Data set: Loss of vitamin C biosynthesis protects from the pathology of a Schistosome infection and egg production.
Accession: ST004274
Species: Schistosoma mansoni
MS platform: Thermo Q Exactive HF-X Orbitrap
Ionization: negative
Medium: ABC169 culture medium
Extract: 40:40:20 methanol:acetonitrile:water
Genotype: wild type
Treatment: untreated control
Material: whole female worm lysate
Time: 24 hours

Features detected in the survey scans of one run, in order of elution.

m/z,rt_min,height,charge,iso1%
429.020,8.97,2.0e5,-,-
461.081,8.97,1.9e5,-,-
228.957,8.97,1.8e5,-,-
283.258,8.97,1.0e5,-,-
168.991,8.99,2.9e6,-,-
194.946,8.99,2.4e6,-,-
338.989,8.99,2.3e6,1,7
618.085,8.99,4.1e5,-,-
398.956,8.99,3.2e5,-,-
348.001,8.99,1.7e5,-,-
268.916,8.99,1.5e5,-,-
380.945,8.99,1.0e5,-,-
302.533,9.01,2.1e6,2,22
326.934,9.01,6.6e5,-,-
399.010,9.01,5.0e5,-,-
628.056,9.01,3.9e5,-,-
726.033,9.01,2.1e5,-,-
644.030,9.01,2.0e5,-,-
308.924,9.01,1.7e5,-,-
605.797,9.01,1.6e5,-,-
386.901,9.01,1.5e5,-,-
224.023,9.01,1.5e5,-,-
462.221,9.01,1.4e5,-,-
288.950,9.01,1.3e5,-,-
606.348,9.01,1.2e5,-,-
360.016,9.01,1.0e5,-,-
176.936,9.03,2.3e6,-,-
229.047,9.03,1.7e5,-,-
143.108,9.03,1.7e5,-,-
121.039,9.03,1.3e5,-,-
606.356,9.03,1.2e5,-,-
89.040,9.03,1.1e5,-,-
266.968,9.05,1.3e6,-,-
382.550,9.05,4.3e5,2,33
763.192,9.05,3.0e5,-,-
400.146,9.05,1.9e5,-,-
606.098,9.05,1.7e5,-,-
386.956,9.05,1.5e5,-,-
766.108,9.05,1.5e5,-,-
352.861,9.05,1.5e5,-,-
958.997,9.05,1.5e5,-,-
364.944,9.05,1.4e5,-,-
340.125,9.05,1.0e5,-,-
449.153,9.07,3.0e5,-,-
255.229,9.07,2.9e5,-,-
132.946,9.07,2.3e5,-,-
138.020,9.07,1.6e5,-,-
426.039,9.07,1.5e5,-,-
333.105,9.07,1.2e5,-,-
216.928,9.09,1.3e6,-,-
178.973,9.09,1.1e6,-,-
73.029,9.09,8.0e5,-,-
196.895,9.09,4.6e5,-,-
198.918,9.09,2.1e5,-,-
170.997,9.09,2.0e5,-,-
402.995,9.09,1.7e5,-,-
175.946,9.09,1.4e5,-,-
428.856,9.09,1.3e5,-,-
138.980,9.09,1.3e5,-,-
140.976,9.09,1.3e5,-,-
144.066,9.09,1.3e5,-,-
200.943,9.09,1.1e5,-,-
174.947,9.11,2.2e6,-,-
147.030,9.11,1.2e6,-,-
254.913,9.11,1.1e6,-,-
292.923,9.11,1.1e6,-,-
334.880,9.11,8.7e5,-,-
326.989,9.11,8.2e5,-,-
236.903,9.11,6.2e5,-,-
414.846,9.11,4.7e5,-,-
314.905,9.11,4.6e5,-,-
165.060,9.11,3.8e5,-,-
158.925,9.11,2.7e5,-,-
426.188,9.11,2.5e5,-,-
308.058,9.11,2.5e5,-,-
196.951,9.11,2.2e5,-,-
330.879,9.11,2.2e5,-,-
643.958,9.11,1.9e5,-,-
336.888,9.11,1.8e5,-,-
119.059,9.11,1.5e5,-,-
153.030,9.11,1.3e5,-,-
155.071,9.11,1.2e5,-,-
394.846,9.11,1.2e5,-,-
191.020,9.13,1.1e6,-,-
523.999,9.13,6.0e5,1,13
112.040,9.13,5.7e5,-,-
232.902,9.13,4.3e5,-,-
412.882,9.13,2.1e5,-,-
271.105,9.13,1.5e5,-,-
360.876,9.13,1.2e5,-,-
137.967,9.13,1.2e5,-,-
399.046,9.13,1.1e5,-,-
356.999,9.14,1.2e6,1,10
96.987,9.14,9.6e5,-,-
545.981,9.14,8.0e5,-,-
322.045,9.14,6.6e5,-,-
289.115,9.14,5.9e5,-,-
427.019,9.14,4.6e5,-,-
508.012,9.14,3.5e5,1,28
853.053,9.14,3.3e5,-,-
